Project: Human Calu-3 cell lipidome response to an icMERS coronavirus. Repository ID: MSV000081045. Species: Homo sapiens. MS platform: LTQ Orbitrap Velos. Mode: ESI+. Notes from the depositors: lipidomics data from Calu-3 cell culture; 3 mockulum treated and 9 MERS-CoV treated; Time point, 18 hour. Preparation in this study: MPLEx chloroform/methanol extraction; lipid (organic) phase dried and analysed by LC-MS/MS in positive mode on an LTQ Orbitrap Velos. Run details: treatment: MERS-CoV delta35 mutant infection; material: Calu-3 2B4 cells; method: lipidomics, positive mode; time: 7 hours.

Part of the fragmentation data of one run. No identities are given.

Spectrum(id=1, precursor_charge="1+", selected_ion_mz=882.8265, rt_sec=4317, peaks={579.6467: 67, 580.6335: 98, 581.6492: 92, 582.6519: 61, 599.6277: 100, 601.6506: 60, 607.6797: 45, 608.6714: 64, 609.6713: 46, 627.6359: 73})

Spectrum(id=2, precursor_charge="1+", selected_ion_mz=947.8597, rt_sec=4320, peaks={110.0106: 81, 169.1941: 96, 253.2211: 87, 381.1291: 88, 451.0530: 91, 452.6539: 85, 498.0977: 100, 564.2505: 99, 619.9572: 83, 664.4840: 91})

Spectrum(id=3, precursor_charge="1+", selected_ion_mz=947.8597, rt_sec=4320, peaks={577.6451: 22, 603.5759: 64, 605.6053: 100, 663.5832: 57, 664.5977: 34, 665.7668: 38, 887.8458: 47, 928.8956: 19, 929.9863: 70, 930.9901: 37})

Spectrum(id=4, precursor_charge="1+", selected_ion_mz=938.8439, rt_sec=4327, peaks={589.6298: 10, 591.6483: 27, 592.6406: 85, 593.6429: 75, 639.6334: 15, 652.5983: 12, 653.6173: 29, 654.6219: 15, 655.6070: 18, 921.7719: 100})

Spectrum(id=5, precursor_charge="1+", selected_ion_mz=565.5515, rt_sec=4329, peaks={155.0942: 34, 169.0757: 34, 225.2130: 43, 239.2226: 39, 253.2596: 43, 291.3122: 38, 297.1270: 34, 309.3492: 100, 325.4034: 36, 547.6677: 65})

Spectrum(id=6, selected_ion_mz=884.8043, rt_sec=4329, peaks={240.2379: 7, 577.5797: 4, 599.5799: 70, 600.6069: 19, 601.6050: 26, 602.6055: 13, 627.6014: 100, 628.6097: 16, 867.0416: 4, 867.8800: 9})

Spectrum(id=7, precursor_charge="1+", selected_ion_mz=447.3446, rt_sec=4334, peaks={85.0533: 31, 99.0389: 27, 141.0152: 100, 148.9348: 14, 287.2998: 3, 289.1612: 100, 307.1565: 44, 429.3802: 7, 431.2138: 2})

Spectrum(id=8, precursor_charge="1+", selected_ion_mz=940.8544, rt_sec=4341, peaks={591.7064: 12, 592.6749: 33, 593.6700: 32, 607.6846: 5, 640.6635: 11, 641.6699: 13, 655.6720: 10, 656.7213: 5, 923.2147: 14, 923.9402: 100})

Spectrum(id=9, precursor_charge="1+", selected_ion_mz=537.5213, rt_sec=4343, peaks={113.1372: 15, 127.1425: 14, 141.1035: 23, 169.0910: 25, 183.1877: 13, 225.2611: 43, 257.3214: 10, 263.3066: 28, 281.2583: 100, 297.3376: 51})

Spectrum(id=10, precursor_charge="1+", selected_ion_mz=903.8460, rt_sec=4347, peaks={576.6348: 4, 601.7329: 4, 602.6603: 11, 603.6713: 51, 604.6231: 100, 606.7557: 5, 629.5427: 4, 630.7335: 4, 885.9460: 4, 886.9301: 34})

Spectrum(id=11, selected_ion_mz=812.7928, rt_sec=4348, peaks={106.8742: 6, 183.1294: 7, 184.0732: 100, 185.0780: 7, 371.0800: 6, 498.1863: 6, 517.6307: 6, 529.3536: 6, 678.9824: 6, 696.9540: 5})

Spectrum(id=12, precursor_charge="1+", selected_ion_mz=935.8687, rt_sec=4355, peaks={605.6026: 44, 606.6046: 60, 607.6070: 72, 608.6073: 37, 633.6573: 70, 634.6411: 95, 635.6468: 100, 636.6491: 72, 661.6725: 39, 918.9072: 47})

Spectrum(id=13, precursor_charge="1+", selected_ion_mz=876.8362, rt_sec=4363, peaks={549.5544: 3, 563.5892: 6, 575.5746: 5, 577.5535: 100, 579.5626: 3, 591.5850: 5, 603.6007: 54, 605.5787: 6, 859.1436: 2, 859.8547: 17})

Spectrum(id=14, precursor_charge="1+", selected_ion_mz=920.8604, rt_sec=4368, peaks={591.6314: 38, 593.6570: 20, 605.6307: 50, 607.6520: 21, 619.6699: 100, 621.6289: 51, 633.6559: 38, 647.6953: 40, 903.9177: 12, 920.8555: 57})

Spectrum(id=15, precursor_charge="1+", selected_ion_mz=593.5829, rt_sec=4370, peaks={197.1195: 25, 253.2596: 36, 267.2526: 23, 281.2754: 32, 291.3066: 35, 309.3742: 98, 325.3444: 36, 337.3934: 28, 535.4287: 26, 575.5596: 100})

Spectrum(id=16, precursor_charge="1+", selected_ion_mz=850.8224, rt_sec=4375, peaks={549.5809: 10, 551.5771: 56, 577.6085: 100, 579.6303: 7, 593.7839: 2, 594.7173: 2, 605.6508: 6, 833.8470: 7})

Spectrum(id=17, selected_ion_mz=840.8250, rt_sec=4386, peaks={109.1020: 39, 184.0728: 100, 342.9092: 38, 386.4088: 49, 429.3477: 45, 476.8542: 33, 506.5490: 33, 544.5573: 35, 652.5684: 36, 684.0881: 40})

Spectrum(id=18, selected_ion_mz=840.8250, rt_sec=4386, peaks={552.4927: 8, 566.6872: 25, 567.6314: 24, 585.6030: 11, 766.8904: 8, 780.6641: 13, 782.3993: 9, 783.1087: 12, 822.8752: 100, 823.8477: 41})

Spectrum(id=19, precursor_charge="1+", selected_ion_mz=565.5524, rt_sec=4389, peaks={113.0540: 17, 141.0493: 20, 169.2116: 24, 253.2470: 29, 291.2672: 37, 297.2915: 32, 309.3748: 100, 310.3320: 32, 510.6880: 17, 548.6384: 25})

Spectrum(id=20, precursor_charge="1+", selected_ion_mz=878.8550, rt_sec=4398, peaks={551.5881: 10, 565.7637: 4, 577.6326: 96, 578.6367: 13, 579.6387: 88, 591.7393: 4, 604.8788: 8, 605.6724: 100, 633.7547: 3, 861.9175: 14})

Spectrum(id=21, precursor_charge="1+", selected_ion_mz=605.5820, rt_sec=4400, peaks={135.0148: 20, 247.2275: 30, 265.2009: 100, 267.2262: 33, 293.3023: 23, 309.3701: 20, 321.3276: 34, 349.3460: 50, 377.3787: 23, 587.5513: 62})

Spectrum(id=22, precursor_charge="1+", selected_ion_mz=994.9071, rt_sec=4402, peaks={611.6400: 5, 645.7578: 12, 647.7834: 52, 648.7865: 32, 649.7642: 32, 695.7856: 6, 721.7449: 19, 737.6835: 5, 977.2120: 25, 978.0222: 100})

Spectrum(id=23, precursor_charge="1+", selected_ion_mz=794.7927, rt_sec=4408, peaks={353.4058: 64, 381.4489: 53, 395.4387: 21, 409.4868: 43, 423.4854: 52, 437.5213: 29, 451.5300: 83, 465.5607: 27, 479.5589: 100, 507.6095: 38})

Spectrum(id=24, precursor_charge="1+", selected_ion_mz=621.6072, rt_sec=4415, peaks={337.3284: 19, 338.3178: 19, 345.3849: 33, 346.3231: 44, 363.3602: 60, 364.3697: 100, 365.3434: 23, 374.3492: 19, 391.4111: 22, 392.3931: 49})

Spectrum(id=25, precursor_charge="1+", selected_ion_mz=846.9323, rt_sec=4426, peaks={534.5975: 6, 535.6012: 2, 562.6287: 1, 590.6603: 10, 591.6633: 5, 592.6661: 1, 594.6544: 1, 828.9288: 4, 829.9313: 3, 846.9359: 100})

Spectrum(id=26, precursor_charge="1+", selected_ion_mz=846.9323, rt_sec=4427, peaks={534.8207: 23, 562.8580: 3, 590.4083: 4, 591.0557: 46, 829.1967: 100})

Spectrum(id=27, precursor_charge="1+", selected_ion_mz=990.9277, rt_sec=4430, peaks={603.6766: 18, 604.6330: 47, 605.6337: 43, 606.6503: 8, 688.7730: 11, 689.7702: 31, 690.7719: 79, 691.7421: 100, 717.7411: 11, 973.9794: 20})

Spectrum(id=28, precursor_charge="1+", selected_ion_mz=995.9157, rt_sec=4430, peaks={254.9288: 29, 345.1833: 30, 498.0626: 31, 691.6619: 51, 692.6541: 38, 713.6248: 51, 745.5089: 100, 825.3558: 28, 843.8516: 37, 919.2667: 30})

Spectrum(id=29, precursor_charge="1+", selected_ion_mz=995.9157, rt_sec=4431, peaks={627.6584: 8, 647.7469: 46, 650.8479: 28, 651.7748: 26, 713.7413: 16, 723.7533: 20, 911.9344: 13, 938.9904: 14, 979.1412: 56, 980.0065: 100})

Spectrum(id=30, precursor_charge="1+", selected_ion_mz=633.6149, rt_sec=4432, peaks={136.9861: 9, 165.0626: 9, 265.2099: 12, 321.2672: 9, 359.3810: 47, 373.4255: 10, 377.3545: 100, 391.4650: 18, 573.4128: 9, 615.5193: 48})

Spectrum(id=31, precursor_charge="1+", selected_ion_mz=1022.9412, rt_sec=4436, peaks={653.6586: 7, 673.6361: 10, 675.7156: 68, 676.7092: 13, 677.8031: 8, 721.7759: 8, 723.7507: 10, 938.0062: 15, 1005.2488: 24, 1005.9905: 100})

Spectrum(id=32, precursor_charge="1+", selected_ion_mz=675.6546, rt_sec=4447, peaks={307.2875: 8, 373.4311: 42, 374.4352: 52, 375.4400: 18, 391.4518: 78, 392.4519: 100, 393.4248: 27, 401.4441: 8, 419.4637: 7, 657.6789: 10})

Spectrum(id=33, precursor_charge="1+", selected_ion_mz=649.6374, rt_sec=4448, peaks={239.2127: 7, 297.2485: 7, 366.4164: 7, 373.3744: 22, 374.4216: 44, 375.4100: 25, 391.4522: 47, 392.4456: 100, 393.4546: 42, 631.6887: 15})

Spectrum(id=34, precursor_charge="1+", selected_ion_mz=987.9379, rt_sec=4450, peaks={603.6508: 25, 604.5925: 28, 659.6224: 12, 660.6857: 15, 687.6891: 54, 688.6671: 100, 927.8713: 25, 952.9473: 10, 969.9370: 73, 970.9652: 55})

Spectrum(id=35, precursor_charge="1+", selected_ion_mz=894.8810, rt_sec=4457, peaks={109.1010: 56, 123.1168: 45, 137.1320: 62, 146.1247: 39, 184.0736: 100, 214.9347: 38, 241.9729: 39, 313.0640: 40, 346.0849: 40, 599.1621: 47})

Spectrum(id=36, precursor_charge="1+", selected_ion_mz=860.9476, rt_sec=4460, peaks={183.0464: 3, 183.9539: 11, 370.4283: 7, 504.4073: 3, 589.5605: 4, 604.3818: 5, 800.5510: 6, 842.3394: 15, 843.1533: 37, 843.8818: 100})

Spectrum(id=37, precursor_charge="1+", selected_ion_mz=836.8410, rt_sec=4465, peaks={95.0862: 4, 146.9819: 6, 184.0732: 100, 185.0772: 7, 186.0788: 4, 537.4915: 6, 563.5030: 10, 565.5139: 3, 577.5160: 5, 625.2328: 4})

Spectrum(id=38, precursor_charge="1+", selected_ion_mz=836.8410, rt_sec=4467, peaks={339.4038: 34, 367.4150: 55, 493.5620: 18, 507.6042: 100, 521.5979: 26, 535.6321: 58, 563.6553: 33, 565.5945: 20, 777.7466: 19, 818.8808: 18})

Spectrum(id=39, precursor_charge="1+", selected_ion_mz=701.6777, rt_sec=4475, peaks={247.2122: 8, 289.2234: 10, 307.3755: 7, 351.3724: 7, 363.3541: 11, 373.4114: 51, 391.4200: 100, 401.4361: 40, 419.4427: 70, 683.7018: 22})

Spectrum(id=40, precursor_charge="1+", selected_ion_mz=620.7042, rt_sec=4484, peaks={603.6644: 100})

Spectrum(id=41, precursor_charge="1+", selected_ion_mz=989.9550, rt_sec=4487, peaks={603.6511: 31, 604.6030: 42, 605.6340: 28, 606.6569: 21, 688.8683: 29, 689.8106: 45, 690.7730: 100, 929.8329: 28, 971.9644: 36, 972.9946: 48})

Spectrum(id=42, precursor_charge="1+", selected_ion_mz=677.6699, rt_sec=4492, peaks={421.4854: 14, 547.4878: 12, 601.5372: 12, 603.5827: 12, 617.4911: 54, 641.6760: 20, 642.7064: 17, 659.7089: 100, 660.6619: 51, 661.6357: 19})

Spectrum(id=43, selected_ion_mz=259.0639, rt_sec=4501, peaks={147.0896: 16, 181.1816: 17, 199.1562: 60, 203.0767: 14, 213.1690: 18, 217.0515: 71, 231.2737: 21, 240.0847: 16, 241.1275: 100, 242.1414: 32})

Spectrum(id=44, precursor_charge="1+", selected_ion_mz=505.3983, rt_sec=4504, peaks={417.2556: 4, 444.7241: 6, 445.4578: 18, 447.4197: 15, 469.5287: 10, 486.5344: 14, 487.5310: 100, 488.5434: 26, 496.1824: 8, 497.1362: 16})

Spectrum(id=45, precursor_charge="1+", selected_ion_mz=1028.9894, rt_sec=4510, peaks={115.1104: 35, 184.0729: 99, 188.0960: 34, 229.8335: 36, 389.0342: 67, 390.0344: 100, 549.0142: 36, 771.7316: 42, 924.7302: 40, 940.0074: 35})

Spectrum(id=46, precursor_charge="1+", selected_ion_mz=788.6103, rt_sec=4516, peaks={184.0125: 100, 552.7376: 13, 647.6592: 9, 728.7366: 6, 729.6999: 8, 730.6575: 4, 753.6439: 4, 769.9007: 9, 770.8308: 20, 771.8095: 8})

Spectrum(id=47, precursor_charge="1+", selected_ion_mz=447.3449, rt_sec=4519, peaks={85.0386: 27, 99.0517: 22, 141.0612: 84, 148.9558: 13, 166.9587: 2, 289.0891: 100, 307.1753: 40, 429.3859: 6})

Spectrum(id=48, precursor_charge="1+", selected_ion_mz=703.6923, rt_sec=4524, peaks={184.0034: 100, 339.3416: 16, 340.2990: 16, 364.2723: 56, 365.3006: 47, 605.5714: 8, 615.4048: 7, 643.6468: 16, 685.6295: 76, 686.6414: 24})

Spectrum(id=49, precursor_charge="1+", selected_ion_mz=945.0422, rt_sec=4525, peaks={645.6207: 3, 671.7255: 3, 782.6065: 9, 783.7116: 7, 883.8296: 3, 884.6746: 4, 886.5206: 4, 909.5815: 5, 926.6369: 27, 927.9199: 100})

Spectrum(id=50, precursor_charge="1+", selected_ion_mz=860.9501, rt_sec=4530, peaks={184.0733: 21, 185.0771: 4, 282.3150: 2, 296.3312: 6, 300.3261: 25, 328.3578: 2, 352.3935: 4, 356.3886: 16, 842.9422: 5, 860.9515: 100})

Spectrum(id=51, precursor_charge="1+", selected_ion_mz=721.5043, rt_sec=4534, peaks={183.9957: 93, 273.3211: 32, 356.4297: 35, 597.6137: 27, 661.6500: 46, 663.5739: 40, 685.5452: 20, 702.7673: 25, 703.7301: 100, 704.6526: 48})

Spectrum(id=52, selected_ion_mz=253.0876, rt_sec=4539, peaks={138.1123: 7, 169.0091: 10, 192.9779: 71, 195.0598: 31, 196.1964: 23, 207.1943: 10, 210.9842: 100, 217.1808: 13, 235.1664: 93, 236.2368: 19})

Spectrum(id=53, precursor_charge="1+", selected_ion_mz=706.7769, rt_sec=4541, peaks={184.0732: 100, 185.0769: 5, 266.2839: 2, 300.3260: 95, 328.3582: 3, 338.3779: 27, 512.8932: 5, 540.8861: 4, 580.3616: 2, 620.8123: 4})

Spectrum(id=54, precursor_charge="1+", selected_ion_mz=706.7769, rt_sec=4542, peaks={183.9788: 15, 300.3110: 100, 328.3723: 5, 338.3601: 11, 576.7301: 3, 580.4841: 5, 646.8123: 4, 647.5986: 3, 688.6690: 10, 689.6621: 7})

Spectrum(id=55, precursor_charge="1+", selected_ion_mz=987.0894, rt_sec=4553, peaks={603.6736: 33, 687.8203: 99, 782.6785: 25, 926.6510: 34, 927.8857: 24, 929.0588: 25, 951.2065: 19, 969.0458: 100, 970.0147: 97, 977.8466: 16})

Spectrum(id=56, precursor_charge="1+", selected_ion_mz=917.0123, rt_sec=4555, peaks={617.5797: 35, 832.8010: 21, 856.6120: 24, 857.6817: 27, 858.8400: 13, 859.5454: 45, 881.1012: 11, 898.9335: 80, 899.9726: 100, 900.8061: 14})

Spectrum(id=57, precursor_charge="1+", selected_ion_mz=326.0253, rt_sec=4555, peaks={222.9938: 7, 223.9783: 12, 224.9790: 53, 248.9733: 3, 265.0043: 3, 266.0060: 43, 266.9896: 100})

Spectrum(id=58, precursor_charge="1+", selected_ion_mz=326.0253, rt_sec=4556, peaks={237.2032: 10, 263.1472: 14, 266.1165: 100, 267.0220: 41, 268.1590: 12, 283.1768: 8, 284.1907: 15, 307.2087: 82, 308.2627: 95, 309.2262: 22})

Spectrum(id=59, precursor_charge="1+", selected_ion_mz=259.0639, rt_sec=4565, peaks={157.0074: 16, 185.0632: 14, 199.2170: 27, 201.2417: 11, 213.2528: 16, 215.1619: 10, 217.1216: 53, 231.2253: 12, 241.1820: 100, 242.1566: 23})

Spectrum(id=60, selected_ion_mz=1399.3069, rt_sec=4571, peaks={1147.0388: 10, 1158.3861: 8, 1226.2654: 14, 1314.2416: 8, 1339.4398: 15, 1353.2729: 9, 1356.5453: 9, 1380.6680: 8, 1381.5814: 29, 1382.4622: 100})

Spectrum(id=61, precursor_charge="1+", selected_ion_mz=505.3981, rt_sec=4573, peaks={417.4544: 8, 445.3473: 19, 446.3394: 8, 447.2996: 23, 461.2804: 9, 469.5104: 10, 486.6806: 9, 487.4856: 100, 488.4790: 25, 497.1749: 19})

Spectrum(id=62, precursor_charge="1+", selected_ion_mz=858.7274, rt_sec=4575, peaks={184.0239: 100, 594.6391: 5, 602.4675: 8, 622.8891: 9, 773.9258: 8, 799.6852: 11, 800.8729: 9, 840.1116: 7, 840.9697: 25, 841.7641: 8})

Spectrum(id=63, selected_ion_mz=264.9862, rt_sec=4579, peaks={95.0136: 8, 109.0657: 8, 123.0896: 7, 149.0763: 8, 151.1100: 6, 163.1237: 7, 177.1725: 7, 205.0636: 10, 246.1419: 13, 247.1694: 100})

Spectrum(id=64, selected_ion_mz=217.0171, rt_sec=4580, peaks={59.0912: 12, 114.1428: 6, 115.0793: 10, 154.9922: 21, 157.0524: 100, 157.9679: 14, 173.0358: 26, 175.0991: 9, 198.2145: 8, 199.1444: 38})

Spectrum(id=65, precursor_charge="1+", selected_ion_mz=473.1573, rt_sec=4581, peaks={103.0751: 9, 116.9674: 11, 123.0416: 4, 195.0361: 100, 209.0788: 4, 237.0829: 38, 305.0921: 9, 325.1622: 5, 361.1564: 44, 417.2188: 82})

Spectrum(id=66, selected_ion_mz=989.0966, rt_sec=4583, peaks={577.5697: 28, 603.6000: 32, 605.6126: 34, 687.7045: 33, 689.7090: 100, 903.9601: 31, 928.8335: 29, 931.7444: 21, 971.0354: 45, 971.9891: 97})

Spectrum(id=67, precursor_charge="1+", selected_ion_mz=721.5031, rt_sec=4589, peaks={124.9997: 3, 184.0733: 100, 185.0768: 11, 356.3883: 16, 357.3925: 7})

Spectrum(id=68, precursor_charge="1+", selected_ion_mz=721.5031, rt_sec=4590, peaks={183.9823: 28, 356.4190: 100, 357.4372: 50, 580.6556: 7, 661.3557: 20, 663.2523: 9, 685.5594: 8, 702.7553: 15, 703.6130: 27, 704.5563: 10})

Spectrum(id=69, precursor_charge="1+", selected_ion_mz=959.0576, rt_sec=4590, peaks={113.8765: 4, 395.1475: 5, 404.7918: 4, 410.3422: 4, 646.7154: 10, 659.6016: 11, 720.8259: 4, 894.6476: 4, 941.0479: 7, 959.0664: 100})

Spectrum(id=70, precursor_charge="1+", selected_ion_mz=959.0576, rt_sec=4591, peaks={576.5790: 28, 659.7125: 31, 796.6171: 15, 873.7646: 17, 899.0549: 23, 899.9907: 17, 901.0965: 62, 924.0529: 15, 940.8947: 80, 941.9964: 100})

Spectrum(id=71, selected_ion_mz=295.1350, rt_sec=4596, peaks={179.0421: 13, 235.1173: 15, 237.1472: 27, 249.1243: 9, 253.1647: 12, 259.2550: 10, 267.2377: 9, 276.2385: 12, 277.1892: 100, 278.1215: 10})

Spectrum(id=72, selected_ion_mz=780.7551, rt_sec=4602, peaks={146.9816: 58, 184.0731: 67, 361.2731: 23, 388.2925: 12, 389.3044: 72, 392.2934: 17, 509.4561: 20, 575.5032: 25, 597.4846: 100, 721.4758: 62})

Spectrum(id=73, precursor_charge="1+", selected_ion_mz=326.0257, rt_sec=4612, peaks={222.9937: 4, 223.9781: 7, 224.9789: 34, 248.9736: 2, 265.0048: 3, 266.0057: 41, 266.9893: 100})

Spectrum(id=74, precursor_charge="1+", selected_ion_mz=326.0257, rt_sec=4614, peaks={265.1224: 24, 266.0185: 100, 267.0740: 36, 268.2044: 12, 269.2016: 10, 283.2332: 10, 284.1629: 9, 307.2875: 63, 308.2267: 75, 309.2831: 27})

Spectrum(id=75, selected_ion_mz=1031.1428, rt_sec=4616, peaks={946.1204: 7, 946.7557: 7, 970.1171: 6, 971.0153: 17, 971.9150: 6, 973.1359: 5, 994.1458: 5, 1012.9614: 21, 1014.0702: 21, 1031.1556: 100})

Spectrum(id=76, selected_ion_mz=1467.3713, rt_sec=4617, peaks={589.7036: 25, 810.7054: 24, 1112.7468: 23, 1241.2841: 24, 1308.8931: 30, 1407.4049: 69, 1408.1224: 34, 1431.5201: 26, 1449.5427: 100, 1450.4584: 36})

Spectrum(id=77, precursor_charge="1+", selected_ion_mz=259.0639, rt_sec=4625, peaks={156.9509: 17, 177.0410: 10, 184.9556: 11, 199.1364: 36, 215.0999: 11, 216.9695: 58, 231.1208: 13, 240.2246: 20, 241.1329: 100, 242.0784: 44})

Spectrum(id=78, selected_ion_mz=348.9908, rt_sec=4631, peaks={179.0908: 11, 249.1596: 12, 289.1385: 35, 291.1539: 12, 305.2743: 10, 306.1976: 9, 307.1543: 15, 330.3203: 18, 331.3060: 100, 332.2513: 20})

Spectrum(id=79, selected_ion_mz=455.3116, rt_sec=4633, peaks={329.2412: 16, 370.9644: 19, 373.0569: 15, 381.2471: 23, 395.2906: 57, 397.1559: 28, 413.2586: 13, 419.2503: 12, 437.3964: 100, 438.3001: 18})

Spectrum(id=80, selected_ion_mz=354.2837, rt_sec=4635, peaks={103.0169: 100, 175.0732: 64, 266.2639: 2, 294.2654: 5, 295.2202: 4, 296.2827: 7, 319.3810: 2, 335.3923: 3, 336.3758: 29, 337.2900: 30})

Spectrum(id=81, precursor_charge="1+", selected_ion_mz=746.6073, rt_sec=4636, peaks={183.9621: 73, 386.3429: 4, 605.5956: 100, 686.5706: 8, 687.4697: 4, 688.5172: 4, 703.4975: 61, 704.5485: 8, 728.6682: 14, 729.7023: 7})

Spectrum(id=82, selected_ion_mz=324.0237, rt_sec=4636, peaks={179.0270: 4, 222.9769: 17, 239.0001: 4, 264.0034: 46, 264.9872: 100})

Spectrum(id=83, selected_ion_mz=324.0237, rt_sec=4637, peaks={179.2068: 16, 263.2385: 16, 264.1519: 39, 265.1581: 28, 266.1660: 11, 281.2552: 11, 282.1193: 12, 305.2741: 60, 306.2749: 100, 307.3638: 28})

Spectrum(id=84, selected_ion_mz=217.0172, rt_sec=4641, peaks={111.0770: 8, 155.0597: 33, 156.0726: 8, 157.0218: 100, 157.9859: 9, 173.0814: 38, 174.9716: 10, 175.9071: 7, 198.1602: 13, 199.0904: 60})

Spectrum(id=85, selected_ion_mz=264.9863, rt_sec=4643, peaks={95.0853: 4, 97.1010: 4, 109.1011: 3, 135.1168: 3, 221.9928: 10, 222.9767: 100, 223.9783: 16, 241.9877: 3, 247.2421: 8, 264.9868: 43})

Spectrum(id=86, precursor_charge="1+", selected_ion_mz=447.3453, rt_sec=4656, peaks={85.0316: 28, 99.0189: 22, 141.0385: 82, 148.9381: 11, 289.0919: 100, 307.1348: 41, 387.2554: 2, 389.2578: 3, 429.3423: 6, 431.1592: 3})

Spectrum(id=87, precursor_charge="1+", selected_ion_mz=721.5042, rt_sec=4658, peaks={183.9999: 79, 636.2748: 26, 637.2306: 29, 661.5540: 53, 662.7261: 32, 663.4721: 39, 664.4376: 25, 702.8740: 40, 703.7244: 100, 704.6093: 47})

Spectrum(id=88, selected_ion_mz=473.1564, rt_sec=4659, peaks={103.0752: 11, 104.9919: 12, 116.9683: 8, 195.0360: 89, 195.0976: 4, 209.0771: 5, 237.0830: 48, 267.1214: 5, 361.1562: 41, 417.2188: 100})

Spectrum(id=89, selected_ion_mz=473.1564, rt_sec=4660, peaks={195.0785: 9, 237.0736: 100, 391.1866: 4, 413.3737: 13, 414.4420: 4, 415.3250: 11, 417.2715: 69, 454.4613: 9, 455.3762: 22, 456.2410: 8})

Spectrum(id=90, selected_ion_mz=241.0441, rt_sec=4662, peaks={180.0950: 5, 180.9673: 100, 181.8946: 31, 183.0296: 6, 195.0658: 3, 199.0981: 7, 205.1284: 4, 222.1877: 7, 223.1361: 29, 224.1982: 4})

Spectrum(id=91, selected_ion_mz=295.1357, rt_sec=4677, peaks={178.9886: 24, 221.1714: 8, 235.0672: 39, 237.0918: 28, 249.2090: 9, 253.1758: 13, 259.2264: 15, 276.1480: 13, 277.1628: 100, 278.1150: 21})

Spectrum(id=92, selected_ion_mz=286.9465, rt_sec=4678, peaks={104.9921: 100, 125.0001: 2, 155.0678: 3, 160.9779: 2, 177.0673: 20, 204.8611: 4, 208.0319: 4, 241.1555: 2})

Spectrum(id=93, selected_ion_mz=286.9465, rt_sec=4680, peaks={104.9621: 100, 177.1849: 13, 205.0325: 16, 213.2046: 12, 227.1791: 27, 229.0629: 21, 243.9829: 17, 268.2860: 17, 269.1689: 56, 270.1270: 18})

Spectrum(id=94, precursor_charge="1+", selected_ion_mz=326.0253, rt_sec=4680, peaks={98.9840: 15, 153.0699: 5, 223.9947: 30, 224.9790: 58, 233.0361: 8, 249.9741: 15, 266.0056: 16, 266.9862: 100, 267.0102: 27, 267.9920: 7})

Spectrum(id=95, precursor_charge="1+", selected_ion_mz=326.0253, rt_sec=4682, peaks={136.9425: 9, 197.0827: 12, 244.9939: 12, 250.9440: 37, 253.1041: 8, 266.2056: 9, 267.0003: 100, 308.3332: 16, 309.2196: 32, 310.2073: 10})

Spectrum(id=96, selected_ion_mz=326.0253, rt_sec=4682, peaks={222.9933: 3, 223.9780: 5, 224.9789: 17, 265.0046: 3, 266.0057: 45, 266.9893: 100})

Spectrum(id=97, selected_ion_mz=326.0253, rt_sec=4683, peaks={180.9911: 9, 265.1148: 22, 266.0124: 100, 267.0509: 36, 268.2480: 14, 284.1080: 11, 289.2537: 12, 307.2475: 30, 308.2232: 71, 309.2321: 26})

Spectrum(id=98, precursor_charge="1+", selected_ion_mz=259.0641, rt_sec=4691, peaks={156.9764: 41, 177.0634: 12, 198.1411: 19, 199.1320: 50, 200.1208: 16, 212.2292: 9, 215.1154: 16, 217.1047: 100, 241.2567: 97, 242.1903: 25})

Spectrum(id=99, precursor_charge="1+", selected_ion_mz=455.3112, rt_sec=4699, peaks={315.1717: 20, 325.1764: 16, 329.2437: 28, 367.2143: 26, 373.1132: 35, 395.2520: 61, 397.1975: 28, 419.4052: 21, 437.3607: 100, 438.3947: 25})

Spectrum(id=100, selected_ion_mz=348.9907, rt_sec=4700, peaks={95.0855: 33, 102.9740: 24, 104.9919: 82, 105.1340: 20, 141.8642: 20, 179.0274: 43, 184.9855: 57, 261.1493: 22, 288.9822: 100, 331.2493: 38})
